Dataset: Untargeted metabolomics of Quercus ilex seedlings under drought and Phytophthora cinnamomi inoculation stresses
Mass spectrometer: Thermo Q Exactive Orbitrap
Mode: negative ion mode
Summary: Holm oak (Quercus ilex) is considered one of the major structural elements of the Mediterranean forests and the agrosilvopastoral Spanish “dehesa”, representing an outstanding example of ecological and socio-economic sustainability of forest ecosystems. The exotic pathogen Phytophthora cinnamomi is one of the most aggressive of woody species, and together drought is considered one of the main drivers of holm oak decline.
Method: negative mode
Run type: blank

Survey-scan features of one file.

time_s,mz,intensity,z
862,89.0244,1.4e6,-
862,75.0087,6.7e5,-
862,118.9265,3.9e5,-
864,100.9335,2.4e6,-
865,109.0293,1.2e6,-
865,112.9816,2.2e6,-
866,89.0243,1.3e6,-
866,112.4179,3.0e5,-
867,89.0243,1.3e6,-
868,113.5571,3.8e5,-
869,118.9265,4.3e5,-
869,100.9335,2.5e6,-
869,98.9737,1.0e6,-
869,101.0242,6.7e5,-
869,112.9819,2.3e6,-
869,112.9822,1.9e6,-
870,112.4177,4.0e5,-
870,125.0242,2.6e6,-
870,89.0243,1.2e6,-
870,75.0087,7.2e5,-
872,113.5563,3.0e5,-
873,89.0244,1.3e6,-
874,112.9961,2.4e5,-
875,100.9335,2.4e6,-
876,238.9123,1.7e5,-
877,112.4183,3.7e5,-
877,100.9335,2.4e6,-
877,75.0087,7.0e5,-
878,112.4193,3.5e5,-
878,75.0087,6.2e5,-
878,118.9266,4.7e5,-
879,98.9737,8.9e5,-
880,100.9335,2.4e6,-
880,125.0242,2.3e6,-
880,89.0244,1.3e6,-
880,75.0087,7.0e5,-
881,112.4178,5.1e5,-
882,89.0243,1.2e6,-
883,112.9819,1.9e6,-
883,118.9266,4.3e5,-
883,96.9649,4.6e5,-
884,97.4239,1.8e5,-
884,89.0244,1.3e6,-
884,98.9737,9.0e5,-
884,113.5561,7.6e5,-
884,112.4186,7.5e5,-
884,75.0087,6.4e5,-
885,113.5547,3.8e5,-
885,96.5185,2.1e5,-
885,100.9335,2.5e6,-
886,125.0242,2.3e6,-
886,112.9820,2.3e6,-
886,98.9737,9.2e5,-
886,75.0087,6.3e5,-
887,89.0244,1.2e6,1
887,112.9816,2.1e6,-
888,118.9266,4.8e5,-
889,75.0087,6.9e5,-
889,117.9286,1.9e6,-
889,89.0244,1.2e6,1
890,113.5561,8.4e5,-
890,112.4190,8.1e5,-
890,97.4230,2.7e5,-
890,75.0087,6.4e5,-
890,96.9662,6.0e5,-
890,98.9737,8.6e5,-
891,118.9266,4.2e5,-
892,97.4234,2.1e5,-
894,118.9266,4.3e5,-
895,75.0087,6.9e5,-
896,97.4226,3.0e5,-
897,113.5559,9.2e5,-
897,96.5197,2.9e5,-
897,100.9335,2.7e6,-
